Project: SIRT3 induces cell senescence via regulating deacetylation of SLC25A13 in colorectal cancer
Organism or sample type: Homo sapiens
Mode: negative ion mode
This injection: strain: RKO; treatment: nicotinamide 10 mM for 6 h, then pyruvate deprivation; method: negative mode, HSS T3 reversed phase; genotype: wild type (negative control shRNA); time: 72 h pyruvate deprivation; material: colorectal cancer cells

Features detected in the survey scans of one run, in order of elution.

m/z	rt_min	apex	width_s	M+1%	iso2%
96.9582	5.42	9.3e5	22	-	-
82.9522	5.42	5.9e5	37	-	-
655.1069	5.42	1.9e5	34	-	-
732.0405	5.43	1.7e5	32	-	-
305.0851	5.45	3.4e5	16	-	-
362.0493	5.45	3.1e5	58	-	-
160.0055	5.45	2.5e5	18	-	-
101.0225	5.47	1.9e6	11	-	-
706.0634	5.47	2.7e5	22	-	-
668.0645	5.47	2.6e5	22	-	-
370.0546	5.47	2.1e5	18	-	-
290.0982	5.47	2.0e5	13	-	-
322.0700	5.49	1.4e6	18	-	-
304.0595	5.49	9.8e5	19	11	-
354.0597	5.49	9.7e5	18	12	-
145.0487	5.49	5.9e5	9	-	-
700.0296	5.49	3.2e5	33	48	-
669.0564	5.49	3.1e5	22	38	23
337.0430	5.49	2.7e5	32	19	-
321.0619	5.49	2.6e5	12	-	-
152.7868	5.49	2.1e5	16	-	-
134.0453	5.50	1.7e6	10	-	-
637.5975	5.50	1.6e6	14	60	-
127.0130	5.50	1.4e6	17	-	-
917.2170	5.50	6.0e5	10	83	-
119.0330	5.50	3.8e5	48	-	-
96.8360	5.50	2.7e5	13	-	-
943.6721	5.50	1.6e5	13	96	-
117.0174	5.52	1.8e6	150	-	-
131.0331	5.52	8.6e5	65	-	-
130.0491	5.52	8.1e5	229	-	-
649.0902	5.52	6.3e5	21	36	20
611.1941	5.52	6.3e5	16	19	-
709.1173	5.52	4.4e5	21	26	15
648.5889	5.52	4.3e5	16	46	-
611.1838	5.52	3.8e5	17	-	-
307.0789	5.52	2.7e5	18	-	-
611.2087	5.52	2.5e5	16	-	-
630.1154	5.52	2.4e5	11	42	-
662.0575	5.52	2.4e5	21	57	-
272.0877	5.52	1.9e5	14	-	-
928.2075	5.52	1.7e5	6	75	-
667.0609	5.54	7.4e5	22	-	-
323.0737	5.54	2.0e5	15	-	-
102.0177	5.55	4.6e5	8	-	-
336.0493	5.57	3.2e5	19	-	-
664.5567	5.57	2.9e5	19	65	-
288.0824	5.57	2.2e5	20	-	-
345.0698	5.66	2.1e5	30	-	-
262.1284	5.66	2.1e5	44	-	-
129.0174	5.67	8.4e5	7	-	-
189.8563	5.67	1.8e5	32	-	-
101.0225	5.72	1.9e6	20	-	-
130.0854	5.72	2.9e5	113	-	-
187.8593	5.72	2.6e5	49	-	-
96.9582	5.76	8.5e5	12	-	-
103.9183	5.77	6.7e5	16	-	-
96.9677	5.79	2.0e6	13	-	-
199.8034	5.79	1.7e6	101	-	-
122.0228	5.79	1.0e6	12	-	-
129.0174	5.79	8.6e5	4	-	-
197.9007	5.79	5.3e5	149	-	-
222.8284	5.79	4.4e5	105	-	-
178.9760	5.79	2.9e5	131	-	-
131.0331	5.81	8.3e5	36	-	-
187.8719	5.81	2.5e5	145	-	-
214.8784	5.83	3.4e5	106	-	-
103.9183	5.88	6.3e5	6	-	-
101.0225	5.89	1.8e6	8	-	-
129.0174	5.91	7.7e5	7	-	-
129.0538	5.91	5.6e5	8	-	-
96.9677	5.93	2.0e6	7	-	-
201.8004	5.93	3.8e5	104	-	-
191.9446	5.93	1.8e5	110	-	-
193.8139	5.93	1.8e5	69	-	-
221.0776	5.98	4.1e5	15	-	-
129.0174	5.99	7.8e5	5	-	-
376.0647	5.99	3.4e5	42	-	-
122.0228	6.01	1.1e6	5	-	-
348.8577	6.05	2.2e5	225	-	-
101.0225	6.06	1.9e6	10	-	-
129.0174	6.06	7.9e5	8	9	-
145.0487	6.06	6.3e5	52	-	-
103.9183	6.13	6.8e5	16	-	-
350.0704	6.13	1.8e5	21	-	-
224.8254	6.16	4.0e5	105	-	-
362.8738	6.16	2.9e5	277	-	-
127.0130	6.18	1.3e6	101	-	-
129.0174	6.18	7.6e5	4	-	-
345.0785	6.18	5.3e5	18	10	-
372.0781	6.22	2.3e5	22	-	-
302.0982	6.22	1.5e5	19	-	-
283.0866	6.23	6.8e5	20	-	-
103.9183	6.23	6.6e5	10	-	-
224.9199	6.23	4.9e5	115	-	-
427.0047	6.23	1.6e5	20	-	-
119.0331	6.25	3.2e5	42	-	-
160.0597	6.28	3.1e5	39	-	-
101.0225	6.30	1.8e6	10	-	-
129.0174	6.30	7.8e5	10	-	-
